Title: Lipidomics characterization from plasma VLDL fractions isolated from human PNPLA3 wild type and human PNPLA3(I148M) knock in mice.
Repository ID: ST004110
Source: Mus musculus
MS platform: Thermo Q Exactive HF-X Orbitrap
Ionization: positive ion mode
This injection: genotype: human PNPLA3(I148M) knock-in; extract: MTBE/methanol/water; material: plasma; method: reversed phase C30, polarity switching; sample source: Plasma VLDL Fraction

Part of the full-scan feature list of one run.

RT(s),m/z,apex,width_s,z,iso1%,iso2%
1260,891.7423,3.8e5,11,-,-,-
1260,979.7714,3.1e5,5,1,68,-
1260,365.1361,3.0e5,18,-,-,-
1260,227.2119,2.7e5,26,-,-,-
1260,265.0908,2.6e5,106,-,-,-
1260,295.1879,2.4e5,17,-,-,-
1260,561.5721,2.3e5,12,-,-,-
1261,237.0960,4.5e5,153,-,-,-
1261,931.8093,4.1e5,5,1,69,-
1261,517.2566,3.8e5,150,-,-,-
1261,709.6142,3.6e5,18,-,-,-
1261,761.6717,2.3e5,9,-,-,-
1261,406.3111,2.0e5,5,-,-,-
1261,477.4783,1.8e5,5,-,-,-
1261,229.1048,1.5e5,12,-,-,-
1262,955.7706,4.5e5,9,1,51,-
1262,350.2664,3.9e5,153,-,-,-
1262,413.2663,3.8e5,15,-,-,-
1262,839.7109,3.5e5,8,-,-,-
1262,227.1004,3.5e5,17,-,-,-
1262,685.4367,3.0e5,11,1,54,-
1262,689.6926,2.7e5,18,-,-,-
1262,344.1763,2.6e5,13,-,-,-
1262,680.5793,2.5e5,11,-,-,-
1262,325.1617,2.5e5,36,-,-,-
1262,957.8250,2.4e5,10,-,-,-
1262,329.1937,2.2e5,12,-,-,-
1262,332.1491,2.0e5,15,-,-,-
1262,437.1937,1.9e5,7,-,-,-
1262,385.2926,1.8e5,7,-,-,-
1262,770.6900,1.6e5,6,-,-,-
1262,341.1570,1.6e5,5,-,-,-
1263,759.6733,3.0e5,15,-,-,-
1263,989.8632,2.3e5,8,-,-,-
1263,310.2352,5.1e5,139,-,-,-
1263,945.7309,3.8e5,8,-,-,-
1263,659.6040,2.2e5,12,-,-,-
1263,231.4465,2.1e5,5,-,-,-
1263,278.2690,1.5e5,7,-,-,-
1264,913.8061,4.2e5,8,-,-,-
1264,406.3292,3.9e5,209,-,-,-
1264,231.1954,3.4e5,6,-,-,-
1264,231.2025,2.3e5,5,-,-,-
1264,221.1761,2.0e5,7,-,-,-
1264,381.1498,2.0e5,14,-,-,-
1264,337.2344,1.9e5,11,-,-,-
1264,216.1595,1.4e5,6,-,-,-
1265,919.7172,4.2e5,4,1,67,-
1265,325.1985,1.8e5,7,-,-,-
1265,212.1396,1.6e5,4,-,-,-
1266,224.6916,3.7e5,6,-,-,-
1266,224.6983,3.0e5,4,-,-,-
1266,243.1816,2.2e5,6,-,-,-
1266,225.1603,1.8e5,4,-,-,-
1266,331.2091,1.8e5,16,-,-,-
1267,498.4005,5.1e5,282,-,-,-
1267,1022.8586,3.4e5,7,-,-,-
1268,201.1598,2.8e5,65,-,-,-
1268,268.1761,2.7e5,41,-,-,-
1268,293.2699,2.7e5,19,-,-,-
1268,241.2023,2.3e5,20,-,-,-
1269,213.1962,5.8e5,47,-,-,-
1269,333.1882,5.5e5,6,-,-,-
1269,399.3083,4.8e5,27,-,-,-
1269,277.1406,3.6e5,32,-,-,-
1269,248.1353,3.4e5,50,-,-,-
1269,309.2279,3.3e5,53,-,-,-
1269,248.0454,3.3e5,87,-,-,-
1269,686.6573,3.1e5,10,-,-,-
1269,255.0854,3.0e5,157,-,-,-
1269,215.1756,2.1e5,8,-,-,-
1269,300.2018,4.5e5,243,-,-,-
1269,229.1993,3.9e5,155,-,-,-
1269,270.2427,2.9e5,104,-,-,-
1269,475.3939,2.2e5,7,-,-,-
1270,439.3827,5.8e5,265,-,-,-
1270,279.0932,4.5e5,4,-,-,-
1270,209.1535,4.1e5,12,-,-,-
1270,280.0967,2.8e5,104,-,-,-
1270,205.0748,2.7e5,76,-,-,-
1270,432.2805,2.4e5,9,-,-,-
1270,212.1587,2.3e5,213,-,-,-
1271,683.6574,5.8e5,26,-,-,-
1272,393.3205,4.5e5,309,-,-,-
1272,964.9116,3.8e5,18,-,-,-
1272,549.4855,3.0e5,6,-,-,-
1272,237.1336,2.6e5,120,-,-,-
1273,224.9133,6.7e5,14,-,-,-
1273,293.2335,6.6e5,324,-,-,-
1273,603.5330,6.3e5,6,-,-,-
1273,225.4462,6.2e5,6,-,-,-
1273,225.4529,6.2e5,6,-,-,-
1273,319.1726,4.1e5,338,-,-,-
1273,267.2179,4.1e5,88,-,-,-
1273,290.2338,4.1e5,40,-,-,-
1273,647.6273,3.4e5,50,-,-,-
1273,269.1605,2.7e5,10,-,-,-
1273,637.6247,2.6e5,7,-,-,-
1274,910.7861,5.9e5,4,-,-,-
1274,304.2495,5.6e5,134,-,-,-
1274,364.3421,4.4e5,27,-,-,-
1274,420.3318,2.6e5,14,-,-,-
1274,279.1815,2.4e5,33,-,-,-
1274,261.2423,2.2e5,8,-,-,-
1275,224.9175,5.8e5,8,-,-,-
1275,244.1657,4.4e5,47,-,-,-
1275,409.2550,4.2e5,105,-,-,-
1275,669.6288,3.1e5,10,-,-,-
1275,227.0703,2.7e5,29,-,-,-
1275,235.1302,2.6e5,39,-,-,-
1276,229.1548,5.4e5,278,-,-,-
1276,915.8160,5.4e5,6,-,-,-
1276,301.4895,3.0e5,10,-,-,-
1276,421.3519,2.8e5,19,-,-,-
1276,747.5234,6.0e5,53,-,-,-
1276,993.7828,5.5e5,4,-,-,-
1276,212.4446,3.5e5,3,-,-,-
1276,289.1622,2.8e5,26,-,-,-
1276,219.1451,2.1e5,25,-,-,-
1277,408.3685,6.6e5,292,-,-,-
1277,212.1881,6.5e5,11,-,-,-
1277,212.1941,6.0e5,10,-,-,-
1277,729.6572,5.0e5,51,-,-,-
1277,891.8146,3.9e5,6,-,-,-
1277,739.5739,3.8e5,19,-,-,-
1277,869.7002,3.8e5,4,-,-,-
1277,259.1401,3.5e5,35,-,-,-
1277,212.4390,3.1e5,4,-,-,-
1277,288.2533,2.9e5,21,-,-,-
1277,307.2491,2.9e5,19,-,-,-
1278,281.1356,5.5e5,256,-,-,-
1279,249.1557,2.6e5,19,-,-,-
1279,241.2023,2.6e5,45,-,-,-
1279,549.5376,1.4e5,6,-,-,-
1280,938.8157,4.0e5,11,-,-,-
1280,770.6915,2.2e5,18,-,-,-
1280,267.1569,2.0e5,18,-,-,-
1280,571.4619,1.7e5,19,-,-,-
1280,483.2723,1.6e5,22,-,-,-
1281,214.2166,3.2e5,59,-,-,-
1281,329.1935,2.2e5,15,-,-,-
1281,243.1565,1.8e5,16,-,-,-
1281,216.1596,1.7e5,15,-,-,-
1282,921.7311,2.9e5,5,-,-,-
1282,241.0958,2.5e5,22,-,-,-
1282,213.0868,2.3e5,21,-,-,-
1282,311.1828,1.8e5,19,-,-,-
1282,245.1361,1.7e5,6,-,-,-
1282,286.2377,1.7e5,14,-,-,-
1282,215.1756,1.7e5,7,-,-,-
1282,311.2560,1.6e5,12,-,-,-
1282,373.1835,1.6e5,5,-,-,-
1283,760.6665,5.8e5,18,-,-,-
1283,299.1098,3.7e5,36,-,-,-
1283,723.6626,3.7e5,5,-,-,-
1283,617.6349,3.5e5,66,-,-,-
1283,272.1549,3.4e5,35,-,-,-
1283,340.3323,2.3e5,17,-,-,-
1283,232.1546,2.1e5,14,-,-,-
1283,637.6250,1.9e5,14,-,-,-
1283,221.1013,1.9e5,17,-,-,-
1283,673.6977,1.9e5,10,-,-,-
1283,231.1201,1.9e5,16,-,-,-
1283,542.4272,1.9e5,5,-,-,-
1283,705.5906,1.8e5,19,-,-,-
1283,702.5374,1.8e5,4,-,-,-
1283,294.9388,1.6e5,5,-,-,-
1283,740.7021,1.5e5,13,-,-,-
1284,886.7874,5.6e5,6,-,-,-
1284,341.2663,3.4e5,39,-,-,-
1284,443.1832,3.3e5,21,-,-,-
1284,255.0750,3.0e5,19,-,-,-
1284,415.3032,2.4e5,37,-,-,-
1284,591.5658,1.9e5,18,-,-,-
1284,384.3474,1.6e5,4,-,-,-
1284,409.1982,1.5e5,9,-,-,-
1284,214.1802,1.4e5,15,-,-,-
1284,867.7426,5.9e5,6,1,69,-
1284,685.4365,3.7e5,16,-,-,-
1284,933.8258,3.0e5,5,1,70,-
1284,390.2978,2.4e5,26,-,-,-
1284,369.2978,2.2e5,14,-,-,-
1284,743.6779,2.2e5,3,-,-,-
1284,744.6751,2.0e5,10,-,-,-
1284,990.8650,2.0e5,13,-,-,-
1284,356.2853,1.7e5,12,-,-,-
1285,955.7736,5.0e5,6,1,85,-
1285,1007.8639,3.1e5,19,-,-,-
1285,814.7153,1.7e5,12,-,-,-
1285,255.2180,1.6e5,10,-,-,-
1285,240.1080,1.5e5,6,-,-,-
1286,406.3293,4.3e5,22,-,-,-
1286,215.0792,4.3e5,28,-,-,-
1286,1021.8578,3.5e5,5,-,-,-
1286,841.7266,3.1e5,7,-,-,-
1286,689.6932,2.3e5,16,-,-,-
1286,218.1081,1.7e5,16,-,-,-
1286,229.1049,1.5e5,12,-,-,-
1286,323.1454,1.5e5,13,-,-,-
1286,271.1765,1.4e5,8,-,-,-
1287,268.1399,1.7e5,9,-,-,-
1287,261.2425,1.6e5,7,-,-,-
1287,305.1574,1.5e5,6,-,-,-
1288,399.3085,4.5e5,25,-,-,-
1288,709.6140,3.7e5,23,-,-,-
1288,213.1098,3.4e5,38,-,-,-
1288,1003.8498,3.3e5,9,-,-,-
1288,1002.8499,2.9e5,6,-,-,-
1288,443.3346,2.6e5,16,-,-,-
1288,939.8198,2.2e5,4,-,-,-
1288,686.4402,1.9e5,8,-,-,-
1288,477.4785,1.5e5,6,-,-,-
1289,893.7582,5.9e5,6,1,68,-
1289,337.1046,4.2e5,39,-,-,-
1289,959.8404,3.9e5,8,1,56,-
1289,929.7588,3.7e5,5,1,65,-
1289,799.6510,2.2e5,5,-,-,-
1289,210.0986,2.0e5,17,-,-,-
1289,283.1873,1.9e5,5,-,-,-
1289,294.1551,1.8e5,11,-,-,-
1289,457.2773,1.4e5,7,-,-,-
1290,315.1777,3.2e5,65,-,-,-
1290,995.8407,2.0e5,3,-,-,-
1291,679.5758,6.1e5,19,1,44,-
1291,978.8470,5.7e5,23,1,67,-
1291,287.1468,2.4e5,21,-,-,-
1291,761.6714,2.4e5,13,-,-,-
1291,249.1708,1.9e5,19,-,-,-
1291,1042.0272,1.6e5,7,-,-,-
1291,215.1755,1.5e5,8,-,-,-
1291,320.2560,1.5e5,11,-,-,-
1291,245.1363,1.5e5,5,-,-,-
1292,283.2245,3.1e5,40,-,-,-
1292,759.6740,2.7e5,17,-,-,-
1292,958.7914,2.0e5,10,-,-,-
1292,444.3239,1.7e5,10,-,-,-
1292,212.1588,1.6e5,6,-,-,-
1292,279.1578,1.5e5,7,-,-,-
1292,365.1924,1.3e5,7,-,-,-
1292,376.3187,4.9e5,25,-,-,-
1292,365.1360,2.8e5,36,-,-,-
1292,551.2411,2.5e5,16,-,-,-
1292,381.1495,2.1e5,16,-,-,-
1292,313.1167,2.1e5,23,-,-,-
1292,331.2093,1.7e5,16,-,-,-
1293,942.8488,5.7e5,8,-,-,-
1293,989.8627,2.6e5,19,-,-,-
1294,858.7924,5.5e5,5,-,-,-
1294,233.0787,3.3e5,61,-,-,-
1294,986.8904,3.0e5,35,-,-,-
1294,295.2494,2.0e5,11,-,-,-
1294,723.6623,2.0e5,3,-,-,-
1294,243.1817,2.0e5,19,-,-,-
1295,333.1882,4.4e5,245,-,-,-
1295,311.1446,1.8e5,11,-,-,-
1296,225.6993,5.3e5,12,-,-,-
1296,393.3329,4.1e5,123,-,-,-
1296,225.7063,3.9e5,11,-,-,-
1296,225.9502,3.8e5,10,-,-,-
1296,752.5215,3.4e5,39,-,-,-
1296,225.9568,2.6e5,12,-,-,-
1296,970.8648,2.5e5,8,-,-,-
1296,549.5372,2.5e5,13,-,-,-
1296,339.1777,2.1e5,22,-,-,-
1296,337.2344,2.1e5,13,-,-,-
1296,775.6942,2.1e5,10,-,-,-
1296,309.1306,2.1e5,19,-,-,-
1296,281.1598,1.9e5,33,-,-,-
1297,746.6600,3.7e5,156,-,-,-
1297,619.5966,2.8e5,19,-,-,-
1297,226.0992,2.8e5,48,-,-,-
1297,217.1201,2.3e5,10,-,-,-
1297,542.4270,2.3e5,36,-,-,-
1297,248.1242,2.3e5,19,-,-,-
1297,227.1867,2.1e5,34,-,-,-
1297,466.3766,1.9e5,23,-,-,-
1297,244.1405,1.8e5,22,-,-,-
1298,918.8480,6.4e5,4,-,-,-
1298,905.7587,3.4e5,5,-,-,-
1299,1033.9132,6.3e5,6,1,67,-
1299,211.1806,3.8e5,29,-,-,-
1299,280.0967,3.6e5,47,-,-,-
1299,785.6881,3.2e5,29,-,-,-
1299,204.1596,3.1e5,48,-,-,-
1299,877.2906,2.5e5,3,-,-,-
1299,373.1833,2.5e5,12,-,-,-
1299,618.6381,2.2e5,11,-,-,-
1299,408.3325,2.1e5,66,-,-,-
1299,496.3850,1.9e5,10,-,-,-
1299,224.9139,4.6e5,12,-,-,-
1299,212.9429,3.0e5,4,-,-,-
1299,243.1566,2.2e5,6,-,-,-
1299,261.1962,1.9e5,20,-,-,-
1299,255.2181,1.9e5,11,-,-,-
1299,270.1426,1.9e5,34,-,-,-
1299,245.1362,1.9e5,19,-,-,-
1300,212.6919,4.1e5,6,-,-,-
1300,455.3776,3.6e5,130,-,-,-
1300,212.6980,3.2e5,4,-,-,-
1300,658.5111,3.1e5,68,-,-,-
1300,703.6883,2.4e5,10,-,-,-
1300,321.2646,2.4e5,13,-,-,-
1301,790.6868,6.7e5,321,-,-,-
1301,871.7171,3.7e5,4,-,-,-
1301,438.2278,3.1e5,50,-,-,-
1301,241.1295,3.0e5,41,-,-,-
1301,584.4742,2.0e5,18,-,-,-
1301,212.1758,1.3e5,11,-,-,-
1302,493.4734,5.0e5,25,-,-,-
1302,295.1879,3.2e5,25,-,-,-
1302,287.2731,2.6e5,5,-,-,-
1302,325.1984,2.1e5,36,-,-,-
1302,421.3518,2.0e5,19,-,-,-
1302,311.2560,1.9e5,12,-,-,-
1302,254.1610,1.4e5,8,-,-,-
1303,883.7976,6.6e5,4,-,-,-
1303,697.5924,5.5e5,5,-,-,-
1303,243.2109,5.4e5,3,-,-,-
1303,785.6544,5.3e5,5,-,-,-
1303,551.5037,4.2e5,7,-,-,-
1303,257.2264,3.7e5,4,-,-,-
1303,308.2432,2.3e5,15,-,-,-
1303,938.8177,2.3e5,4,1,89,-
1303,589.6037,2.3e5,14,-,-,-
1303,207.1493,2.3e5,8,-,-,-
1303,345.1885,2.3e5,59,-,-,-
1303,430.3645,2.1e5,36,-,-,-
1303,453.3258,2.1e5,7,-,-,-
1303,282.1917,1.9e5,8,-,-,-
1303,295.2128,1.9e5,31,-,-,-
1303,958.8457,1.7e5,6,-,-,-
1304,774.6924,5.2e5,154,-,-,-
1304,255.0854,2.8e5,59,-,-,-
1304,540.4479,2.6e5,233,-,-,-
1304,791.6899,2.5e5,31,-,-,-
1304,875.7551,2.2e5,18,-,-,-
1304,232.1545,2.0e5,17,-,-,-
1304,329.1935,1.6e5,12,-,-,-
1304,248.1242,1.6e5,13,-,-,-
1305,359.1675,4.2e5,337,-,-,-
1305,725.6885,1.9e5,13,-,-,-
1305,1098.0914,1.9e5,13,-,-,-
1305,215.1754,1.8e5,11,-,-,-
1305,337.2346,1.5e5,10,-,-,-
1306,935.8289,3.9e5,4,-,-,-
1306,934.8258,3.8e5,4,-,-,-
1306,392.3137,3.3e5,38,-,-,-
1306,341.1571,2.0e5,10,-,-,-
1307,884.8046,3.1e5,11,-,-,-
1307,204.1240,1.8e5,19,-,-,-
1307,311.1828,1.6e5,11,-,-,-
1307,222.1347,1.4e5,6,-,-,-
1307,227.1002,3.4e5,36,-,-,-
1307,344.1763,3.0e5,36,-,-,-
1307,1007.8648,2.8e5,14,-,-,-
1307,266.1729,2.6e5,36,-,-,-
1307,231.1201,2.0e5,7,-,-,-
1307,705.5911,1.8e5,6,-,-,-
1308,310.2353,5.4e5,11,-,-,-
1308,940.8324,3.9e5,14,1,65,-
1308,1004.8651,2.6e5,5,-,-,-
1308,279.1816,2.3e5,24,-,-,-
1308,551.2409,2.2e5,9,-,-,-
1308,659.6034,2.1e5,8,-,-,-
1308,390.2980,1.8e5,6,-,-,-
1308,323.1455,1.7e5,11,-,-,-
1308,212.1759,1.6e5,6,-,-,-
1308,571.4614,1.5e5,9,-,-,-
1309,374.3029,4.4e5,37,-,-,-
1309,409.3123,3.3e5,38,-,-,-
1309,989.8630,2.4e5,10,-,-,-
1309,237.1336,2.3e5,61,-,-,-
1309,287.1467,2.2e5,10,-,-,-
1309,313.1168,2.0e5,10,-,-,-
1309,385.2928,1.8e5,7,-,-,-
1309,457.2777,1.5e5,6,-,-,-
1310,350.2666,3.8e5,38,-,-,-
1310,680.5791,2.4e5,9,-,-,-
1310,726.6118,2.2e5,11,-,-,-
1310,289.1621,2.2e5,35,-,-,-
1310,483.2722,1.9e5,8,-,-,-
1310,444.3239,1.9e5,5,-,-,-
1310,740.7033,1.8e5,8,-,-,-
1310,743.6785,1.7e5,6,-,-,-
1311,979.8535,4.2e5,9,-,-,-
1311,215.0792,3.7e5,15,-,-,-
1311,895.7733,3.6e5,4,1,68,-
1311,858.7922,3.2e5,4,-,-,-
1311,685.4359,3.1e5,10,-,-,-
1311,770.6917,2.6e5,11,-,-,-
1311,276.1193,2.3e5,31,-,-,-
1311,961.8566,2.2e5,4,1,76,-
1311,761.6729,2.0e5,9,-,-,-
1311,309.1306,1.9e5,13,-,-,-
1311,406.2930,1.4e5,7,-,-,-
1312,915.8217,2.4e5,4,-,-,-
1312,325.1617,2.3e5,37,-,-,-
1312,814.7148,1.6e5,10,-,-,-
1313,207.0853,2.8e5,37,-,-,-
1313,226.0992,2.6e5,12,-,-,-
